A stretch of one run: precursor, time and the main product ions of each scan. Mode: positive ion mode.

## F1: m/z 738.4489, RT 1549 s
vs 60-100%: 670.4630	670.9643
s 25-60%: 671.4658
m 5-25%: 671.9670
w 0-5%: 635.4438	672.4684

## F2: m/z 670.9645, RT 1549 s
vs 60-100%: 670.9641
w 0-5%: 271.1518	309.2794

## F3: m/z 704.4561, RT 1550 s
vs 60-100%: 670.4622	670.9639
s 25-60%: 671.4655
m 5-25%: 671.9671
w 0-5%: 672.4675

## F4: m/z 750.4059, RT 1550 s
vs 60-100%: 709.3792
s 25-60%: 710.3830	711.3786
m 5-25%: 147.1167	191.1430	219.0935	299.0257	315.0570	331.1458	471.1507	473.1502	712.3811
w 0-5%: 173.1324	175.1118	281.0708	431.1192	472.1542	748.5302

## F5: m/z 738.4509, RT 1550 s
vs 60-100%: 670.4622	670.9636
s 25-60%: 671.4656
m 5-25%: 671.9672
w 0-5%: 672.4694	735.8664

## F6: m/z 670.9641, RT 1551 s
vs 60-100%: 670.9645
w 0-5%: 309.2791

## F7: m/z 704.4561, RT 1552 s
vs 60-100%: 670.4625	670.9640
s 25-60%: 671.4655
m 5-25%: 671.9662
w 0-5%: 672.4698

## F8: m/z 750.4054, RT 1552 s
vs 60-100%: 709.3802
s 25-60%: 219.0936	710.3836	711.3794
m 5-25%: 147.1172	175.1118	191.1438	281.0712	299.0256	315.0568	331.1457	471.1507	473.1500	712.3829
w 0-5%: 173.1329	301.0245	472.1537	748.5295

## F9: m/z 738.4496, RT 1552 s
vs 60-100%: 670.4623	670.9642
s 25-60%: 671.4659
m 5-25%: 671.9673
w 0-5%: 672.4693

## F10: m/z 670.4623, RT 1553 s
vs 60-100%: 670.4619
w 0-5%: 309.2789

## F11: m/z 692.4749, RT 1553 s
vs 60-100%: 692.4753
m 5-25%: 657.4547	657.9562	658.4579
w 0-5%: 309.2790	658.9596	659.4605	690.0012	690.4998

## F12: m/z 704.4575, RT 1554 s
vs 60-100%: 670.4627	670.9644
s 25-60%: 671.4666
m 5-25%: 671.9675
w 0-5%: 648.9510	672.4673

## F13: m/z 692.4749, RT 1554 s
vs 60-100%: 692.4747
m 5-25%: 657.4536
w 0-5%: 309.2788	657.9557	658.4570	658.9575

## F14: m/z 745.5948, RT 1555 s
vs 60-100%: 745.5948
m 5-25%: 692.4754	692.9771
w 0-5%: 644.4437	644.9481	657.4543	657.9563	658.4590	670.4623	679.4690	679.9696	693.4783	693.9803

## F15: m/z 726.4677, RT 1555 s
vs 60-100%: 692.4752	692.9764
s 25-60%: 693.4781
m 5-25%: 657.4545	657.9557	658.4578	693.9797
w 0-5%: 658.9594	670.4627	670.9625	671.4653	694.4817

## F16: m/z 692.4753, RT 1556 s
vs 60-100%: 692.4755
w 0-5%: 309.2793	657.4539	657.9562	658.4573

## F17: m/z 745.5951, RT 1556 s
vs 60-100%: 745.5948
m 5-25%: 692.4757	692.9776	693.4787
w 0-5%: 644.4478	657.4541	657.9547	679.4690	679.9694	693.9804

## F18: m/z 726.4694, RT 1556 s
vs 60-100%: 692.4758	692.9777
s 25-60%: 693.4789
m 5-25%: 693.9805
w 0-5%: 657.4553	657.9572	658.4577	670.9640	694.4822

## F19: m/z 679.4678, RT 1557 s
vs 60-100%: 679.4684
m 5-25%: 309.2794
w 0-5%: 310.2837	644.4481	644.9503	645.4520	648.4490	648.9530	677.4746

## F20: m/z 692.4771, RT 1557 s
vs 60-100%: 692.4765
w 0-5%: 271.1516	309.2794	310.2827	657.4538

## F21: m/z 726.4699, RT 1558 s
vs 60-100%: 692.4762	692.9783
s 25-60%: 693.4796
m 5-25%: 693.9810
w 0-5%: 657.4542	694.4824

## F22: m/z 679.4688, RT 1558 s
vs 60-100%: 679.4685
m 5-25%: 309.2796
w 0-5%: 283.2643	310.2834	644.4452	644.9504	648.4505	648.9543

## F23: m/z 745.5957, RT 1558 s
vs 60-100%: 745.5950
s 25-60%: 692.4764	692.9777
m 5-25%: 679.4686	693.4795	693.9794
w 0-5%: 679.9710	680.4705	694.4819	708.9649

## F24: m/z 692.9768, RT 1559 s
vs 60-100%: 692.9774
w 0-5%: 271.1523	309.2790	310.2825

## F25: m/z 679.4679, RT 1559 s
vs 60-100%: 679.4678
m 5-25%: 309.2795
w 0-5%: 69.0703	283.2633	310.2827

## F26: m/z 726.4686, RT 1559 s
vs 60-100%: 692.4752	692.9767
s 25-60%: 693.4781
m 5-25%: 693.9798
w 0-5%: 694.4813

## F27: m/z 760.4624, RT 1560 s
vs 60-100%: 692.4756	692.9775
s 25-60%: 693.4788
m 5-25%: 693.9803
w 0-5%: 670.4628	694.4811

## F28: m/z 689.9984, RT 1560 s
vs 60-100%: 309.2792
m 5-25%: 271.1519	287.1458	310.2822	315.1773	318.2538	463.3395	479.3335	507.3646	551.3930	639.4445	655.4379	683.4683	690.0015

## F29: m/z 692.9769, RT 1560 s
vs 60-100%: 692.9777
w 0-5%: 271.1516	309.2795	310.2827

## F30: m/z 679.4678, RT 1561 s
vs 60-100%: 679.4684
m 5-25%: 309.2798
w 0-5%: 283.2639	310.2827

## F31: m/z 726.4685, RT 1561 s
vs 60-100%: 692.4753	692.9770
s 25-60%: 693.4783
m 5-25%: 693.9802
w 0-5%: 694.4819

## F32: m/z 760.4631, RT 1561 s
vs 60-100%: 692.4763	692.9779
s 25-60%: 693.4793
m 5-25%: 693.9808
w 0-5%: 694.4812

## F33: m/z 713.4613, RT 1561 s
vs 60-100%: 679.4673	679.9692
s 25-60%: 680.4706
m 5-25%: 309.2791	680.9715	711.5126
w 0-5%: 310.2821	681.4731

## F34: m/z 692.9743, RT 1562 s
vs 60-100%: 692.9771
w 0-5%: 271.1521	309.2792

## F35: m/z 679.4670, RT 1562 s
vs 60-100%: 679.4678
w 0-5%: 283.2632	309.2794	310.2823

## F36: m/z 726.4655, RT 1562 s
vs 60-100%: 692.4753	692.9769
s 25-60%: 693.4786
m 5-25%: 693.9804
w 0-5%: 694.4819

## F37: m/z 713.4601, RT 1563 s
vs 60-100%: 679.4679	679.9700
s 25-60%: 680.4704
m 5-25%: 309.2803	680.9730	711.5112
w 0-5%: 310.2851	681.4747	681.9768

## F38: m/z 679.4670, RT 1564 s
vs 60-100%: 679.4681
w 0-5%: 283.2639	309.2802

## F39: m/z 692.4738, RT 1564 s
vs 60-100%: 692.4761
w 0-5%: 309.2795	310.2833

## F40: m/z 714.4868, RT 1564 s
vs 60-100%: 714.4890
s 25-60%: 679.4676	679.9694
m 5-25%: 680.4713
w 0-5%: 309.2793	680.9739	681.4745	712.0115	712.5130

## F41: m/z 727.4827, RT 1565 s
vs 60-100%: 692.4761	692.9778
s 25-60%: 693.4792	727.4832
m 5-25%: 693.9807
w 0-5%: 694.4823

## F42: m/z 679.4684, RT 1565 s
vs 60-100%: 679.4684
w 0-5%: 283.2639	309.2795

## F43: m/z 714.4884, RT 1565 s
vs 60-100%: 714.4892
m 5-25%: 679.4683	679.9703
w 0-5%: 309.2793	680.4713	680.9729

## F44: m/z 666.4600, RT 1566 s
vs 60-100%: 666.4603
w 0-5%: 283.2632	309.2798	311.2936

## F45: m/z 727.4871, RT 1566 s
vs 60-100%: 692.4762	727.4830
s 25-60%: 692.9780
m 5-25%: 693.4800	693.9802
w 0-5%: 694.4816	725.4628

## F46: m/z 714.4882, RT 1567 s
vs 60-100%: 714.4885
w 0-5%: 309.2797	679.4678	679.9689	680.4702

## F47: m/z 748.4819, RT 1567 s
vs 60-100%: 714.4878	714.9898
s 25-60%: 715.4915
m 5-25%: 715.9933
w 0-5%: 679.4676	679.9680	680.4684	692.4758	692.9764	716.4937	746.5972

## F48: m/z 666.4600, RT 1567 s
vs 60-100%: 666.4595
w 0-5%: 283.2648	309.2786	311.2944

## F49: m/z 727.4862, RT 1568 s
vs 60-100%: 727.4817
s 25-60%: 692.4752
m 5-25%: 692.9769	693.4787
w 0-5%: 693.9792	694.4836	725.4688

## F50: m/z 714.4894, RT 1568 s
vs 60-100%: 714.4890
w 0-5%: 271.1518	309.2794	310.2822	679.4680	679.9695

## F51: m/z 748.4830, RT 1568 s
vs 60-100%: 714.4886	714.9904
s 25-60%: 715.4920
m 5-25%: 715.9935
w 0-5%: 679.4691	716.4954	746.5983

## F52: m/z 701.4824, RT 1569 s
vs 60-100%: 701.4813
w 0-5%: 90.9769	283.2639	309.2797	310.2838	666.4596	666.9593	670.4635	670.9639

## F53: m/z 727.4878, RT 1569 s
vs 60-100%: 727.4822
m 5-25%: 692.4756	692.9777	693.4795
w 0-5%: 693.9811

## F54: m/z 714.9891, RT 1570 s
vs 60-100%: 714.9908
w 0-5%: 271.1516	309.2793	310.2829

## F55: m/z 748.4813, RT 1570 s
vs 60-100%: 714.4884	714.9902
s 25-60%: 715.4915
m 5-25%: 715.9930
w 0-5%: 716.4961

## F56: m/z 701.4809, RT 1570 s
vs 60-100%: 701.4806
w 0-5%: 283.2636	309.2791	310.2825	670.4624

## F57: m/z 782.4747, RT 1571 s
vs 60-100%: 714.4885	714.9897
s 25-60%: 715.4918
m 5-25%: 715.9928
w 0-5%: 716.4951

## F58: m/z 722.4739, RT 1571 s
vs 60-100%: 722.4755
m 5-25%: 692.4751
w 0-5%: 309.2805	692.9755	720.0121	720.5130

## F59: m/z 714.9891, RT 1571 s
vs 60-100%: 714.9914
w 0-5%: 271.1519	309.2794	310.2826

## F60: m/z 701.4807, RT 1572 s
vs 60-100%: 701.4810
w 0-5%: 283.2644	309.2798	310.2824

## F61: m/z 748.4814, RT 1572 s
vs 60-100%: 714.4888	714.9905
s 25-60%: 715.4921
m 5-25%: 715.9940
w 0-5%: 716.4943

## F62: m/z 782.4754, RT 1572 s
vs 60-100%: 714.4889	714.9906
s 25-60%: 715.4922
m 5-25%: 715.9941
w 0-5%: 692.9797	716.4939

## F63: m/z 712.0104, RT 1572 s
vs 60-100%: 309.2791
s 25-60%: 310.2828
m 5-25%: 227.1260	271.1519	287.1468	315.1779	318.2524	376.2936	463.3399	639.4448	655.4385	683.4694	712.0134

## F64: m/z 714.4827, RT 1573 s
vs 60-100%: 714.4898
w 0-5%: 271.1518	309.2792	310.2827

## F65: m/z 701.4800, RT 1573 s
vs 60-100%: 701.4814
w 0-5%: 283.2638	309.2795

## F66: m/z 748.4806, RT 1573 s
vs 60-100%: 714.4883	714.9901
s 25-60%: 715.4915
m 5-25%: 715.9935
w 0-5%: 716.4942

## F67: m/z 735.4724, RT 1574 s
vs 60-100%: 701.4811	701.9824
s 25-60%: 702.4845
m 5-25%: 309.2793	702.9852	733.5249
w 0-5%: 310.2838	703.4860

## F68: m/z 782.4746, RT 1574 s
vs 60-100%: 714.4886	714.9904
s 25-60%: 715.4919
m 5-25%: 715.9929
w 0-5%: 716.4954

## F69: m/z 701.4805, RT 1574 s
vs 60-100%: 701.4806
w 0-5%: 283.2634	309.2799

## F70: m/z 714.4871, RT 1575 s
vs 60-100%: 714.4898
w 0-5%: 271.1520	309.2791	310.2819

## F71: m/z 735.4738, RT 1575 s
vs 60-100%: 701.4813	701.9829
s 25-60%: 702.4845
m 5-25%: 702.9854
w 0-5%: 309.2801	703.4880	733.5249

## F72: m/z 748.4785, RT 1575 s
vs 60-100%: 714.4890	714.9903
s 25-60%: 715.4924
m 5-25%: 715.9939
w 0-5%: 716.4952

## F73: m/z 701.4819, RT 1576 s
vs 60-100%: 701.4810
w 0-5%: 283.2643	309.2798

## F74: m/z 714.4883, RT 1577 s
vs 60-100%: 714.4883
w 0-5%: 309.2785

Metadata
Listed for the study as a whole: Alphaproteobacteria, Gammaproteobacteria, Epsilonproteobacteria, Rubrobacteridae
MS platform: maXis
Run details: extract: acetone extract of biomass; material: bacterial cells; method: C18 reversed phase, positive ESI, maXis QToF
Title: A metabolomics toolbox to assess and compare the metabolic potential of unexplored recalcitrant bacteria
MassIVE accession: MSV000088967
